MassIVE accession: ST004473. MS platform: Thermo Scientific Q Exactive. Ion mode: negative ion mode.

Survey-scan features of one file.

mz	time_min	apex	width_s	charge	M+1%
207.103	3.85	1.6e4	9	-	-
155.035	3.85	1.5e4	8	-	-
751.574	3.85	1.4e4	7	-	-
231.944	3.86	5.1e4	12	-	-
411.348	3.86	3.1e4	12	-	-
304.086	3.86	2.8e4	10	-	-
148.970	3.86	2.3e4	22	-	-
539.504	3.86	1.9e4	5	-	-
166.062	3.86	1.6e4	9	-	-
137.987	3.87	5.6e4	23	-	-
100.946	3.87	5.6e4	17	-	-
309.175	3.87	5.4e4	28	-	-
160.954	3.87	5.3e4	36	-	-
297.280	3.87	5.2e4	29	-	-
196.025	3.87	5.2e4	19	-	-
301.239	3.87	4.3e4	13	-	-
183.066	3.87	4.3e4	28	-	-
152.002	3.87	3.4e4	8	-	-
149.010	3.87	3.3e4	33	-	-
313.165	3.87	2.8e4	35	-	-
338.931	3.87	2.7e4	17	-	-
82.041	3.87	2.6e4	97	-	-
105.960	3.87	2.6e4	187	-	-
383.935	3.87	2.3e4	25	-	-
148.052	3.87	2.1e4	6	-	-
511.473	3.87	2.0e4	4	-	-
439.380	3.87	2.0e4	18	-	-
379.909	3.87	1.9e4	17	-	-
289.087	3.87	1.9e4	4	-	-
410.162	3.87	1.9e4	4	-	-
187.107	3.87	1.8e4	35	-	-
397.227	3.87	1.7e4	14	-	-
341.196	3.87	1.7e4	20	-	-
407.971	3.87	1.5e4	5	-	-
323.190	3.87	1.5e4	5	-	-
115.031	3.87	1.4e4	7	-	-
93.009	3.87	1.3e4	6	-	-
351.221	3.88	4.6e4	9	-	-
283.115	3.88	4.1e4	8	-	-
425.364	3.88	3.7e4	20	-	-
220.147	3.88	2.6e4	10	-	-
337.236	3.88	2.5e4	5	-	-
317.251	3.88	2.2e4	7	-	-
161.108	3.88	2.0e4	30	-	-
396.147	3.88	1.9e4	7	-	-
331.268	3.88	1.7e4	12	-	-
251.202	3.89	2.9e4	12	-	-
356.172	3.90	4.3e4	10	-	-
383.317	3.90	4.3e4	9	-	-
277.181	3.90	3.7e4	10	-	-
351.291	3.90	2.2e4	13	-	-
167.020	3.90	2.1e4	9	-	-
207.139	3.90	2.0e4	12	-	-
307.195	3.90	1.8e4	13	-	-
211.171	3.90	1.6e4	6	-	-
369.301	3.91	5.1e4	11	-	-
341.270	3.91	4.0e4	14	-	-
355.286	3.91	2.8e4	12	-	-
138.013	3.91	1.7e4	5	-	-
195.139	3.91	1.6e4	59	-	-
147.963	3.91	1.5e4	10	-	-
145.077	3.91	1.4e4	4	-	-
133.077	3.92	3.3e4	37	-	-
93.021	3.92	2.4e4	61	-	-
146.909	3.92	2.4e4	18	-	-
159.056	3.92	2.3e4	10	-	-
183.139	3.92	1.9e4	55	-	-
149.061	3.94	5.8e4	12	-	-
293.180	3.94	5.3e4	10	-	-
255.197	3.94	5.1e4	9	-	-
145.041	3.94	4.2e4	27	-	-
330.919	3.94	3.7e4	12	-	-
283.228	3.94	3.3e4	6	-	-
263.129	3.94	2.5e4	8	-	-
293.213	3.94	2.4e4	13	-	-
180.016	3.94	2.4e4	6	-	-
197.155	3.94	2.3e4	31	-	-
332.916	3.94	2.0e4	5	-	-
327.255	3.94	1.9e4	15	-	-
204.925	3.94	1.8e4	7	-	-
295.192	3.94	1.4e4	22	-	-
266.075	3.95	5.1e4	4	-	-
267.197	3.95	4.8e4	5	-	-
215.093	3.95	4.7e4	6	-	-
279.160	3.95	4.6e4	6	-	-
225.008	3.95	4.5e4	6	-	-
170.082	3.95	4.3e4	5	-	-
84.009	3.95	4.2e4	9	-	-
327.181	3.95	3.7e4	15	-	-
287.223	3.95	3.6e4	5	-	-
211.098	3.95	3.6e4	6	-	-
79.957	3.95	3.3e4	124	-	-
255.161	3.95	3.1e4	5	-	-
241.145	3.95	3.0e4	6	-	-
227.104	3.95	3.0e4	3	-	-
169.123	3.95	2.9e4	27	-	-
243.124	3.95	2.9e4	5	-	-
161.036	3.95	2.8e4	19	-	-
253.145	3.95	2.8e4	7	-	-
201.077	3.95	2.8e4	12	-	-
